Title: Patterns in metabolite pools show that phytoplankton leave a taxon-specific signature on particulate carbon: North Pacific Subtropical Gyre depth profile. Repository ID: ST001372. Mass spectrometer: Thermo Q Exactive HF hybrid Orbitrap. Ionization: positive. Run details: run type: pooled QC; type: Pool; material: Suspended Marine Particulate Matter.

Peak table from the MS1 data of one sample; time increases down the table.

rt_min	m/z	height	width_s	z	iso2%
0.90	228.098	2.1e5	1	-	-
0.90	189.074	2.1e5	2	-	-
0.90	250.080	1.5e5	1	-	-
0.90	137.998	7.7e4	7	-	-
0.90	130.050	4.6e5	2	-	-
0.90	348.071	4.5e5	1	-	-
0.90	204.079	3.7e5	2	-	-
0.90	244.130	2.1e5	1	-	-
0.90	184.133	2.0e5	2	-	-
0.90	345.046	2.0e5	1	-	-
0.90	370.053	2.0e5	2	-	-
0.90	208.635	1.9e5	2	-	-
0.90	182.118	1.7e5	2	-	-
0.90	201.627	9.6e4	2	-	-
0.90	507.157	9.4e4	1	-	-
0.90	230.150	7.7e4	2	-	-
0.90	194.632	7.2e4	3	-	-
0.90	144.138	6.9e4	3	-	-
0.90	129.128	6.1e4	3	-	-
0.90	255.232	5.6e4	4	-	-
0.91	242.150	5.9e5	1	-	-
0.91	110.061	5.7e5	2	-	-
0.91	182.067	4.3e5	1	-	-
0.91	180.136	3.1e5	2	-	-
0.91	329.135	2.7e5	2	-	-
0.91	259.129	2.5e5	1	-	-
0.91	221.084	2.4e5	1	-	-
0.91	180.124	2.3e5	2	-	-
0.91	183.077	2.3e5	1	-	-
0.91	259.166	1.6e5	1	-	-
0.91	126.067	1.6e5	3	-	-
0.91	188.121	1.4e5	2	-	-
0.91	195.129	1.2e5	2	-	-
0.91	218.139	7.2e4	2	-	-
0.91	119.086	5.9e4	3	-	-
0.91	202.180	6.7e5	2	-	-
0.91	258.145	4.1e5	2	-	-
0.91	137.059	1.2e5	2	-	-
0.91	116.053	1.0e5	3	-	-
0.91	127.033	8.6e4	1	-	-
0.92	288.203	3.3e5	2	-	-
0.92	180.895	6.8e4	10	-	-
0.92	120.081	6.3e4	2	-	-
0.93	169.036	4.9e5	2	-	-
0.93	153.041	4.7e5	2	-	-
0.93	325.089	3.0e5	1	-	-
0.93	227.082	3.0e5	2	-	-
0.93	220.032	2.4e5	2	-	-
0.93	260.161	2.3e5	2	-	-
0.93	190.013	2.0e5	2	-	-
0.93	261.058	1.9e5	1	-	-
0.93	189.005	1.7e5	2	-	-
0.93	204.066	1.6e5	2	-	-
0.93	154.072	1.4e5	1	-	-
0.93	167.023	1.4e5	2	-	-
0.93	135.030	1.3e5	1	-	-
0.93	209.127	1.1e5	3	-	-
0.93	202.033	1.1e5	1	-	-
0.93	186.055	1.1e5	2	-	-
0.93	228.035	8.4e4	1	-	-
0.93	200.121	6.9e4	2	-	-
0.93	280.674	5.8e4	2	-	-
0.93	177.996	5.3e4	3	-	-
0.93	196.155	4.0e5	1	-	-
0.93	232.061	2.3e5	2	-	-
0.93	189.053	1.6e5	1	-	-
0.93	278.037	1.5e5	1	-	-
0.93	224.078	1.5e5	1	-	-
0.93	168.123	1.2e5	1	-	-
0.93	113.035	1.1e5	2	-	-
0.93	186.149	8.5e4	1	-	-
0.93	277.850	7.8e4	8	-	-
0.93	316.978	7.8e4	12	-	-
0.93	237.637	7.5e4	1	-	-
0.93	209.043	6.6e4	4	-	-
0.93	129.979	6.2e4	6	-	-
0.93	184.980	6.0e4	1	-	-
0.94	208.100	1.2e5	1	-	-
0.94	231.875	9.0e4	12	-	-
0.94	267.013	6.8e4	5	-	-
0.94	252.163	1.3e5	2	-	-
0.94	198.149	8.2e4	2	-	-
0.94	91.028	6.3e4	3	-	-
0.94	148.936	5.8e4	7	-	-
0.94	118.972	4.8e4	3	-	-
0.95	202.997	1.9e5	23	-	-
0.95	275.853	1.3e5	12	-	-
0.95	125.045	1.2e5	14	-	-
0.95	134.081	1.1e5	12	-	-
0.95	170.041	8.2e4	13	-	-
0.95	101.053	7.5e4	7	-	-
0.95	374.736	7.5e4	6	-	-
0.95	200.859	7.0e4	8	-	-
0.95	158.964	6.6e4	10	-	-
0.95	169.965	6.5e4	7	-	-
0.95	238.165	6.5e4	2	-	-
0.95	177.946	5.8e4	5	-	-
0.95	340.794	5.5e4	6	-	-
0.95	225.926	5.5e4	3	-	-
0.95	438.160	2.3e5	1	-	-
0.95	270.965	2.2e5	10	-	-
0.95	198.965	2.0e5	12	-	-
0.95	217.894	1.7e5	10	-	-
0.95	200.963	1.7e5	12	-	-
0.95	175.097	1.6e5	3	-	-
0.95	104.031	1.5e5	16	-	-
0.95	256.176	1.5e5	2	-	-
0.95	95.546	1.5e5	12	-	-
0.95	260.936	1.5e5	11	-	-
0.95	189.124	1.4e5	5	-	-
0.95	199.058	1.2e5	2	-	-
0.95	166.046	1.1e5	17	-	-
0.95	198.011	9.8e4	12	-	-
0.95	219.892	7.4e4	8	-	-
0.95	186.028	7.0e4	13	-	-
0.95	208.994	6.6e4	10	-	-
0.95	348.747	6.3e4	4	-	-
0.95	252.887	6.1e4	6	-	-
0.95	236.824	5.8e4	4	-	-
0.95	216.940	5.6e4	4	-	-
0.95	304.914	5.6e4	4	-	-
0.95	221.008	5.4e4	2	-	-
0.96	414.163	4.7e5	2	-	-
0.96	450.139	3.5e5	2	-	-
0.96	238.094	2.0e5	2	-	-
0.96	436.145	1.8e5	2	-	-
0.96	183.034	1.7e5	12	-	-
0.96	448.168	1.1e5	2	-	-
0.96	240.109	1.1e5	3	-	-
0.96	239.083	1.0e5	2	-	-
0.96	452.136	1.0e5	1	-	-
0.96	336.860	7.9e4	7	-	-
0.96	154.014	7.5e4	5	-	-
0.96	494.089	7.1e4	1	-	-
0.96	245.959	6.9e4	8	-	-
0.96	264.047	6.7e4	13	-	-
0.96	252.046	6.1e4	6	-	-
0.96	264.853	4.6e4	2	-	-
0.96	201.066	8.8e4	1	-	-
0.96	193.068	8.1e4	1	-	-
0.96	186.897	6.9e4	5	-	-
0.96	273.916	6.2e4	7	-	-
0.96	162.002	5.5e4	2	-	-
0.96	192.882	5.3e4	2	-	-
0.96	150.052	5.0e4	4	-	-
0.96	162.113	4.7e4	2	-	-
0.97	165.068	5.4e5	15	-	-
0.97	165.070	2.3e5	16	-	-
0.97	231.084	2.3e5	3	-	-
0.97	236.149	8.8e4	1	-	-
0.97	228.080	8.3e4	1	-	-
0.97	200.877	6.8e4	6	-	-
0.97	317.135	4.3e5	2	-	-
0.97	174.527	8.3e4	9	-	-
0.98	123.044	5.3e5	2	-	-
0.98	119.050	2.0e5	2	-	-
0.98	91.055	1.7e5	3	-	-
0.98	226.045	1.3e5	2	-	-
0.98	250.056	7.7e4	1	-	-
0.98	193.131	7.2e4	9	-	-
0.98	173.916	6.7e4	10	-	-
0.98	187.060	6.2e4	2	-	-
0.98	114.074	5.8e4	4	-	-
0.98	166.065	6.1e5	15	-	-
0.98	147.044	1.8e5	2	-	-
0.98	160.982	1.3e5	2	-	-
0.98	219.134	1.2e5	9	-	-
0.98	177.051	1.1e5	4	-	-
0.98	312.783	8.6e4	9	-	-
0.98	280.994	7.7e4	11	-	-
0.98	221.041	6.7e4	1	-	-
0.98	153.128	6.4e4	4	-	-
0.99	247.129	1.7e5	3	-	-
0.99	196.047	1.1e5	5	-	-
0.99	185.165	8.7e4	1	-	-
0.99	91.028	7.5e4	5	-	-
0.99	120.081	7.1e4	3	-	-
0.99	194.140	2.0e5	3	-	-
0.99	161.598	1.2e5	2	-	-
0.99	175.119	8.7e4	4	-	-
0.99	102.533	8.1e4	13	-	-
0.99	156.138	8.0e4	2	-	-
0.99	137.060	7.2e4	4	-	-
0.99	346.889	5.4e4	3	-	-
1.00	218.139	4.1e5	2	-	-
1.00	180.575	2.0e5	2	-	-
1.00	148.977	5.4e4	3	-	-
1.00	193.974	5.2e4	4	-	-
1.00	393.291	4.7e4	3	-	-
1.01	338.183	8.8e4	2	-	-
1.01	169.085	8.2e4	2	-	-
1.01	100.064	5.4e4	3	-	-
1.01	214.115	6.1e4	3	-	-
1.01	159.113	5.2e4	4	-	-
1.02	124.044	5.6e5	11	-	-
1.02	114.559	2.1e5	15	-	-
1.02	216.095	1.6e5	8	-	-
1.02	194.041	1.6e5	34	-	-
1.02	183.598	8.7e4	2	-	-
1.02	356.086	5.0e4	2	-	-
1.02	285.145	3.2e5	2	2	-
1.02	354.089	9.7e4	13	-	-
1.02	233.872	7.7e4	13	-	-
1.02	129.052	5.2e4	2	-	-
1.03	260.113	6.4e5	2	1	-
1.03	175.079	1.5e5	2	-	-
1.03	282.095	9.1e4	1	-	-
1.03	138.028	8.2e4	9	-	-
1.03	182.590	8.2e4	4	-	-
1.03	177.996	5.5e4	5	-	-
1.03	100.113	5.5e5	2	-	-
1.03	181.072	2.8e5	18	-	-
1.03	180.575	2.7e5	2	-	-
1.03	133.983	1.4e5	16	-	-
1.03	339.069	1.1e5	22	-	-
1.04	273.089	4.9e5	2	-	-
1.04	291.070	4.8e5	2	-	-
1.04	269.088	4.0e5	2	-	-
1.04	222.116	3.5e5	3	-	-
1.04	187.144	2.8e5	3	-	-
1.04	160.108	2.8e5	3	-	-
1.04	158.118	1.8e5	3	-	-
1.04	206.121	9.2e4	3	-	-
1.04	187.060	8.4e4	9	-	-
1.04	134.064	6.8e4	23	-	-
1.04	208.191	5.9e4	5	-	-
1.04	269.102	1.1e5	2	-	-
1.04	160.097	6.6e4	3	-	-
1.04	107.061	6.5e4	9	-	-
1.04	163.098	5.6e4	13	-	-
1.04	118.098	5.5e4	3	-	-
1.05	114.103	5.8e4	6	-	-
1.05	263.050	5.6e4	4	-	-
1.05	153.041	2.7e5	2	-	-
1.05	110.522	1.2e5	8	-	-
1.05	254.160	7.9e4	5	-	-
1.05	153.077	5.6e4	3	-	-
1.06	124.076	1.6e5	3	-	-
1.06	209.102	1.2e5	2	-	-
1.06	109.050	2.7e5	2	-	-
1.06	216.281	1.6e5	1	-	-
1.06	217.933	1.5e5	1	-	-
1.06	176.554	1.4e5	44	-	-
1.06	284.171	1.3e5	2	-	-
1.06	201.131	1.3e5	2	-	-
1.06	246.145	8.4e4	4	-	-
1.06	271.227	7.4e4	179	-	-
1.06	161.092	6.6e4	4	-	-
1.06	113.097	6.0e4	35	-	-
1.06	221.008	5.7e4	5	-	-
1.06	163.075	5.6e4	69	-	-
1.06	129.979	4.8e4	4	-	-
1.07	168.052	6.0e5	2	-	-
1.07	208.040	5.5e5	15	-	-
1.07	129.563	4.2e5	2	-	-
1.07	137.552	4.0e5	2	-	-
1.07	249.095	3.9e5	2	-	-
1.07	238.165	3.8e5	2	-	-
1.07	233.100	3.2e5	2	-	-
1.07	128.107	3.0e5	282	-	-
1.07	194.060	2.9e5	14	-	-
1.07	177.112	2.4e5	2	-	-
1.07	201.073	2.4e5	3	-	-
1.07	113.024	2.2e5	2	-	-
1.07	216.095	2.1e5	17	-	-
1.07	263.098	2.0e5	2	-	-
1.07	301.140	1.9e5	3	-	-
1.07	185.024	1.8e5	5	-	-
1.07	256.116	1.7e5	2	-	-
1.07	272.171	1.2e5	2	-	-
1.07	261.095	1.2e5	3	-	-
1.07	125.096	1.1e5	44	-	-
1.07	185.041	9.0e4	16	-	-
1.07	129.091	8.8e4	35	-	-
1.07	279.076	8.7e4	1	-	-
1.07	256.176	7.5e4	2	-	-
1.07	111.541	7.2e4	9	-	-
1.07	183.989	6.8e4	19	-	-
1.07	214.064	6.5e4	4	-	-
1.07	149.060	6.4e4	2	-	-
1.07	123.117	6.1e4	59	-	-
1.07	171.025	5.5e4	4	-	-
1.07	283.263	5.0e4	4	-	-
1.08	133.086	4.3e5	2	-	-
1.08	159.028	3.1e5	2	-	-
1.08	180.575	2.7e5	3	-	-
1.08	193.063	2.3e5	15	-	-
1.08	184.047	1.5e5	2	-	-
1.08	126.044	1.0e5	1	-	-
1.08	364.118	7.1e4	14	-	-
1.08	218.975	7.0e4	19	-	-
1.08	142.996	6.5e4	82	-	-
1.08	224.012	6.2e4	5	-	-
1.08	213.160	5.5e4	100	-	-
1.08	91.059	4.9e4	3	-	-
1.08	257.186	2.2e5	2	-	-
1.08	101.097	8.0e4	157	-	-
1.08	255.232	7.4e4	159	-	-
1.08	236.052	7.3e4	3	-	-
1.08	155.994	7.2e4	9	-	-
1.09	127.051	3.2e5	5	-	-
1.09	244.024	1.1e5	20	-	-
1.09	214.116	7.4e4	4	-	-
1.09	107.086	5.7e4	144	-	-
1.09	215.980	5.7e4	12	-	-
1.09	153.074	5.4e5	2	-	-
1.09	199.181	2.9e5	10	-	-
1.09	185.100	2.7e5	2	-	-
1.09	266.166	1.5e5	2	-	-
1.10	261.145	2.0e5	4	-	-
1.10	294.182	1.3e5	3	-	-
1.10	277.126	1.1e5	3	-	-
1.10	171.102	7.6e4	17	-	-
1.10	253.119	5.8e4	2	-	-
1.10	306.081	2.1e5	2	-	-
1.10	289.085	5.5e4	1	-	-
1.10	181.128	5.2e4	1	-	-
1.10	91.028	4.6e4	3	-	-
1.11	152.057	4.0e5	3	-	-
1.11	186.039	1.9e5	2	-	-
1.11	165.065	1.4e5	2	-	-
1.11	260.161	1.1e5	7	-	-
1.11	227.201	4.7e4	10	-	-
1.12	203.139	2.5e5	6	-	-
1.12	173.130	9.0e4	2	-	-
1.12	127.125	6.3e4	2	-	-
1.12	138.028	5.7e4	5	-	-
1.12	272.962	4.5e4	3	-	-
1.12	128.131	2.8e5	3	-	-
1.12	187.144	1.8e5	2	-	-
1.12	180.575	1.8e5	8	-	-
1.12	153.128	6.0e4	64	-	-
1.12	129.979	4.8e4	10	-	-
1.13	129.128	5.9e4	52	-	-
1.13	169.109	4.6e4	3	-	-
1.13	103.055	3.1e5	3	-	-
1.13	107.050	6.1e4	3	-	-
1.13	210.051	6.1e4	2	-	-
1.13	241.216	4.2e4	2	-	-
1.14	171.993	1.7e5	18	-	-
1.14	149.060	8.8e4	4	-	-
1.14	124.076	6.7e4	2	-	-
1.14	131.049	6.6e4	2	-	-
1.14	262.933	4.7e4	6	-	-
1.14	178.059	4.1e4	8	-	-
1.14	173.081	4.0e4	3	-	-
1.14	233.150	1.2e5	6	-	-
1.14	182.081	5.5e4	2	-	-
1.14	138.995	4.0e4	6	-	-
1.15	155.993	6.3e4	4	-	-
1.15	390.188	5.4e4	2	-	-
1.15	221.008	4.8e4	5	-	-
1.15	153.077	4.3e4	3	-	-
1.16	162.078	1.7e5	2	-	-
1.16	213.283	6.6e4	25	-	-
1.16	199.119	4.8e4	5	-	-
1.16	100.059	4.3e4	4	-	-
1.16	211.170	4.2e4	4	-	-
1.16	126.990	4.0e4	2	-	-
1.17	136.062	3.8e5	3	-	-
1.17	307.127	6.6e4	3	-	-
1.17	166.062	6.5e4	2	-	-
1.17	214.901	6.2e4	14	-	-
1.17	151.075	4.2e4	2	-	-
1.17	172.072	4.4e4	4	-	-
1.17	104.090	4.2e4	2	-	-
1.17	141.127	4.1e4	10	-	-
1.17	116.053	3.9e4	8	-	-
1.18	313.176	1.1e5	3	-	-
1.18	135.081	4.4e4	15	-	-
1.18	162.087	3.7e4	4	-	-
1.18	217.180	3.6e4	2	-	-
1.18	252.109	5.7e5	3	1	-
1.18	110.522	1.2e5	6	-	-
1.18	305.121	4.6e4	1	-	-
1.18	215.164	4.0e4	4	-	-
1.19	214.064	7.3e4	35	-	-
1.19	269.113	6.5e4	5	-	-
1.19	123.081	4.6e4	6	-	-
1.19	124.051	4.0e4	5	-	-
1.19	187.094	5.3e4	2	-	-
1.20	182.067	5.8e5	3	-	-
1.20	180.052	1.2e5	3	-	-
1.20	155.993	6.5e4	4	-	-
1.20	139.087	3.6e4	3	-	-
1.20	151.097	5.9e5	1	-	-
1.20	123.056	3.6e5	9	-	-
1.20	175.097	2.4e5	1	-	-
1.20	180.159	1.9e5	1	-	-
1.20	127.050	1.6e5	4	-	-
1.20	101.060	1.4e5	35	-	-
1.20	127.076	1.4e5	142	-	-
1.20	198.062	1.2e5	3	-	-
1.20	171.084	1.1e5	1	-	-
1.20	187.060	1.1e5	1	-	-
1.20	157.086	9.6e4	35	-	-
1.20	115.039	9.2e4	6	-	-
1.20	131.071	9.0e4	26	-	-
1.20	181.059	6.9e4	1	-	-
1.20	214.058	6.5e4	2	-	-
